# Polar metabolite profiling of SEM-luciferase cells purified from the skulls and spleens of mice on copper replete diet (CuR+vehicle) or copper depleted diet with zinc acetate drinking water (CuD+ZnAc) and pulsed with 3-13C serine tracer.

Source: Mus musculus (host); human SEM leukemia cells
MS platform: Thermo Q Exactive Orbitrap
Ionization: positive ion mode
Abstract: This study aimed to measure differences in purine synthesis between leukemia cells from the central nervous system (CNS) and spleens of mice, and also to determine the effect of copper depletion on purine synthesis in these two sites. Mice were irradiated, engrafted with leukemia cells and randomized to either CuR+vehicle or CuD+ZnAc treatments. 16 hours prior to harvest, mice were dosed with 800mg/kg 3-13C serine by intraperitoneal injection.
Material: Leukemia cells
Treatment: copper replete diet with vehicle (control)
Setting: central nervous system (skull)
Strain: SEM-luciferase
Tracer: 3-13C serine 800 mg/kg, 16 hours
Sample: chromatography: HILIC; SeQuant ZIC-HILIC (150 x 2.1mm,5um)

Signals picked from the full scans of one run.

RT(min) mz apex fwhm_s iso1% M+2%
1.94 247.220 5.2e5 21 - -
1.94 705.493 5.0e5 22 - -
1.94 813.649 5.0e5 23 - -
1.94 335.265 5.0e5 15 - -
1.94 508.934 4.7e5 20 - -
1.94 300.205 4.6e5 20 - -
1.94 294.216 4.3e5 21 - -
1.94 343.171 4.2e5 14 - -
1.94 277.191 4.2e5 14 - -
1.96 470.267 1.2e6 17 - -
1.96 443.246 1.1e6 21 - -
1.96 754.504 1.1e6 45 53 -
1.96 291.243 1.0e6 22 - -
1.96 428.347 8.9e5 23 - -
1.96 463.337 8.9e5 18 - -
1.96 622.366 8.8e5 15 - -
1.96 440.332 8.0e5 21 - -
1.96 380.317 7.3e5 22 - -
1.96 466.300 7.2e5 20 - -
1.96 254.205 6.2e5 14 - -
1.96 445.262 5.8e5 20 - -
1.96 515.292 5.5e5 14 - -
1.96 528.376 4.8e5 16 - -
1.96 476.235 4.2e5 14 - -
1.96 384.752 4.1e5 17 - -
1.96 382.276 3.9e5 14 - -
1.96 269.203 3.7e5 14 - -
1.96 293.186 3.5e5 9 - -
1.96 416.205 3.5e5 15 - -
1.96 765.494 3.0e5 8 - -
1.98 308.268 1.3e6 17 - -
1.98 534.314 1.2e6 15 25 -
1.98 423.252 1.1e6 16 - -
1.98 336.296 1.1e6 24 - -
1.98 737.402 1.0e6 17 - -
1.98 272.214 7.8e5 16 - -
1.98 399.726 7.5e5 20 - -
1.98 460.242 6.8e5 22 - -
1.98 326.994 5.3e5 25 - -
1.98 546.319 4.9e5 20 - -
1.98 526.397 4.8e5 52 - -
1.98 473.235 4.6e5 16 - -
1.98 672.375 3.8e5 13 - -
1.98 491.296 3.5e5 11 - -
2.00 780.426 1.3e6 16 44 -
2.00 578.340 1.2e6 17 30 -
2.00 348.706 8.8e5 15 48 -
2.00 824.453 7.8e5 16 - -
2.00 266.068 7.0e5 13 - -
2.00 584.322 6.6e5 22 72 -
2.00 315.111 6.3e5 14 - -
2.00 540.797 4.7e5 16 - -
2.00 328.991 4.6e5 18 - -
2.00 119.085 4.5e5 61 - -
2.00 415.189 4.3e5 22 - -
2.00 467.272 4.2e5 14 - -
2.00 606.836 3.8e5 13 - -
2.00 240.191 3.7e5 22 - -
2.00 322.281 3.7e5 18 - -
2.00 680.408 3.5e5 10 - -
2.00 72.489 2.9e5 7 - -
2.00 314.257 2.8e5 8 - -
2.02 421.236 1.5e6 20 42 -
2.02 470.039 1.1e6 18 - -
2.02 355.203 1.0e6 16 - -
2.02 360.164 9.5e5 21 - -
2.02 426.246 7.2e5 15 - -
2.02 465.256 6.2e5 17 - -
2.02 322.245 5.6e5 25 - -
2.02 321.228 5.4e5 29 - -
2.02 326.695 5.1e5 9 - -
2.02 332.135 5.0e5 13 - -
2.02 355.997 4.7e5 6 - -
2.02 227.161 4.5e5 17 - -
2.02 258.199 4.4e5 24 - -
2.02 368.245 4.1e5 15 - -
2.02 512.382 4.1e5 25 - -
2.02 443.748 3.9e5 14 - -
2.02 90.091 3.0e5 9 - -
2.02 270.095 3.0e5 9 - -
2.04 490.292 1.2e6 17 - -
2.04 309.215 9.8e5 18 - -
2.04 209.152 9.0e5 25 - -
2.04 632.350 8.4e5 18 37 -
2.04 562.310 6.8e5 14 61 -
2.04 628.348 5.5e5 20 - -
2.04 370.716 5.1e5 17 - -
2.04 340.195 4.8e5 31 - -
2.05 482.294 9.7e5 23 - -
2.05 208.167 7.5e5 18 - -
2.05 250.057 6.3e5 10 - -
2.05 317.266 4.5e5 10 - -
2.05 423.754 4.0e5 10 - -
2.05 286.191 3.9e5 18 - -
2.05 191.106 3.4e5 20 - -
2.05 225.193 3.2e5 7 - -
2.07 697.407 1.6e6 17 30 -
2.07 497.313 1.5e6 20 - -
2.07 286.239 1.3e6 51 - -
2.07 180.174 1.2e6 14 - -
